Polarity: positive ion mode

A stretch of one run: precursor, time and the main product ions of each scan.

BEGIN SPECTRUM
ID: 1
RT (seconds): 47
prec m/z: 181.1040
MZ | Height
:--- | :---
70.0686 | 530
80.0534 | 45
84.0483 | 104
91.0575 | 43
97.0794 | 26
98.0634 | 100
115.0585 | 332
116.0648 | 25
125.0754 | 999
126.0763 | 58
140.0519 | 49
153.1064 | 90
154.0688 | 25
168.0739 | 59
181.1022 | 214
END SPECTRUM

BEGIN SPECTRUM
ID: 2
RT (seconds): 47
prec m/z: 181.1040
MZ | Height
:--- | :---
68.0517 | 31
70.0686 | 617
71.0722 | 24
80.0549 | 39
84.0480 | 152
85.0768 | 26
89.0415 | 29
91.0572 | 33
97.0847 | 22
98.0639 | 115
115.0584 | 305
116.0603 | 39
125.0755 | 999
126.0793 | 76
140.0539 | 34
142.0702 | 27
153.0734 | 22
153.1086 | 97
166.0654 | 23
168.0746 | 74
181.1028 | 223
END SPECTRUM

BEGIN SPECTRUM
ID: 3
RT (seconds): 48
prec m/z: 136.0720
MZ | Height
:--- | :---
65.0171 | 45
67.0342 | 30
77.0417 | 23
91.0587 | 133
92.0282 | 489
94.0448 | 116
108.0864 | 33
119.0402 | 999
120.0442 | 48
END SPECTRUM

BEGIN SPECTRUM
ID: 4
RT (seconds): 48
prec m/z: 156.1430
MZ | Height
:--- | :---
67.0563 | 44
70.0684 | 999
71.0717 | 69
77.0433 | 132
79.0588 | 64
80.0533 | 274
81.0643 | 105
82.0532 | 42
82.0697 | 182
83.0631 | 134
84.0880 | 72
86.0670 | 39
86.1019 | 136
89.0425 | 57
90.1004 | 51
91.0564 | 57
94.0681 | 91
95.0721 | 45
96.0812 | 49
96.0901 | 64
98.1008 | 98
99.0604 | 38
103.0568 | 146
107.0782 | 37
112.1178 | 76
114.0938 | 72
115.0580 | 204
116.0528 | 44
117.0630 | 124
120.0127 | 60
128.0663 | 132
129.0621 | 110
130.0726 | 345
142.0697 | 79
143.0753 | 96
154.0682 | 39
END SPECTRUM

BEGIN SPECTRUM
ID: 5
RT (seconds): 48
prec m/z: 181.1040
MZ | Height
:--- | :---
70.0682 | 421
80.0535 | 61
82.0698 | 21
84.0491 | 119
84.0855 | 25
85.0797 | 25
89.0419 | 46
91.0573 | 65
97.0781 | 46
98.0631 | 88
109.0785 | 26
115.0580 | 510
116.0557 | 24
125.0749 | 999
126.0795 | 70
140.0528 | 79
141.0635 | 28
142.0666 | 29
151.0920 | 23
153.1067 | 81
154.0741 | 59
155.0741 | 54
156.0907 | 28
168.0727 | 63
181.1007 | 249
END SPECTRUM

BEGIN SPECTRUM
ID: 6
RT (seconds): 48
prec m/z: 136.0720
MZ | Height
:--- | :---
67.0322 | 33
77.0408 | 25
79.0573 | 31
80.0521 | 38
91.0578 | 140
91.0771 | 27
92.0288 | 490
94.0430 | 61
94.0690 | 37
107.0544 | 43
108.0820 | 49
109.0554 | 45
111.0909 | 21
119.0401 | 999
120.0440 | 88
120.0844 | 26
121.0428 | 24
123.0962 | 54
END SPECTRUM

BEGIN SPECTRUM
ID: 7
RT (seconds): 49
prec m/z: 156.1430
MZ | Height
:--- | :---
80.0480 | 64
80.0558 | 67
83.0668 | 77
86.0967 | 81
86.1072 | 59
91.0591 | 120
95.0780 | 80
96.0869 | 165
97.0781 | 55
98.0651 | 81
98.1019 | 149
100.0785 | 245
101.0439 | 72
102.0463 | 63
102.0548 | 111
103.0542 | 61
104.0513 | 68
105.0747 | 55
108.0850 | 164
110.0707 | 67
114.0989 | 75
115.0621 | 263
116.0536 | 93
117.0628 | 156
128.0197 | 70
128.0550 | 112
128.0709 | 71
128.1501 | 85
129.0574 | 110
129.0735 | 91
130.0683 | 999
132.0490 | 78
132.0853 | 129
141.0752 | 136
142.0841 | 104
156.1426 | 106
END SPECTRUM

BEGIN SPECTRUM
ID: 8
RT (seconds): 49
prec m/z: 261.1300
MZ | Height
:--- | :---
70.0688 | 141
77.0425 | 89
91.0583 | 356
92.0609 | 25
96.0486 | 55
98.0641 | 160
107.0533 | 999
108.0569 | 63
113.0746 | 82
119.0535 | 130
136.0806 | 296
137.0805 | 48
153.0711 | 43
154.0785 | 123
155.0849 | 37
END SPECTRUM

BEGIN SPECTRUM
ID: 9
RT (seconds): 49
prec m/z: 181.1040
MZ | Height
:--- | :---
56.9414 | 40
70.0687 | 524
77.0454 | 45
78.0371 | 37
80.9767 | 55
82.0696 | 60
84.0495 | 88
84.0871 | 50
85.0788 | 39
89.0424 | 131
91.0598 | 176
95.0611 | 48
95.0869 | 41
97.0806 | 49
97.9718 | 74
98.0655 | 49
98.9653 | 43
98.9869 | 42
109.0822 | 81
114.0486 | 64
115.0586 | 999
116.0617 | 97
123.0977 | 111
125.0771 | 769
126.0754 | 45
127.0584 | 37
140.0531 | 103
141.0590 | 89
142.0729 | 94
152.0677 | 106
153.1061 | 79
153.1420 | 62
167.0616 | 46
167.0771 | 98
168.0729 | 172
181.1002 | 287
END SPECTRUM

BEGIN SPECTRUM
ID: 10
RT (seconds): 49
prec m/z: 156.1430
MZ | Height
:--- | :---
70.0689 | 999
72.0846 | 78
77.0426 | 221
79.0567 | 56
80.0525 | 220
81.0455 | 98
81.0619 | 52
82.0582 | 54
82.0701 | 171
83.0765 | 43
86.0988 | 151
89.0380 | 47
89.0467 | 62
91.0560 | 44
92.0247 | 62
94.0684 | 220
96.0857 | 268
97.0634 | 53
98.0997 | 206
100.0795 | 78
104.0518 | 64
108.0879 | 126
110.0733 | 62
114.0520 | 49
115.0552 | 179
117.0608 | 144
119.0432 | 46
122.0982 | 60
127.0565 | 63
128.0533 | 67
129.0548 | 84
130.0687 | 682
142.0690 | 49
143.0740 | 120
143.0899 | 54
154.0701 | 57
END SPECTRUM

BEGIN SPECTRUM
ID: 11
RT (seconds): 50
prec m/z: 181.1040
MZ | Height
:--- | :---
68.0501 | 40
70.0689 | 594
77.0422 | 39
81.0790 | 39
82.0679 | 106
84.0490 | 125
85.0785 | 151
89.0419 | 60
91.0587 | 152
95.0536 | 55
96.0844 | 44
97.0792 | 59
98.0633 | 58
108.0838 | 42
109.0788 | 50
115.0587 | 999
115.1299 | 36
119.0745 | 37
121.0763 | 36
121.0915 | 40
125.0762 | 672
126.0757 | 112
128.0672 | 88
138.0867 | 40
138.1317 | 63
139.0607 | 35
140.0557 | 79
141.0596 | 57
142.0679 | 53
153.1086 | 122
153.1502 | 67
154.0705 | 66
167.0634 | 41
168.0773 | 62
169.0926 | 33
181.1034 | 188
END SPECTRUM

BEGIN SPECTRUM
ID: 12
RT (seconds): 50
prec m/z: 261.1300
MZ | Height
:--- | :---
70.0687 | 163
77.0425 | 98
91.0580 | 381
92.0604 | 22
96.0481 | 37
98.0634 | 173
107.0534 | 999
108.0565 | 58
113.0750 | 58
119.0538 | 117
136.0807 | 320
137.0799 | 36
153.0709 | 44
154.0786 | 133
155.0847 | 42
188.1119 | 21
END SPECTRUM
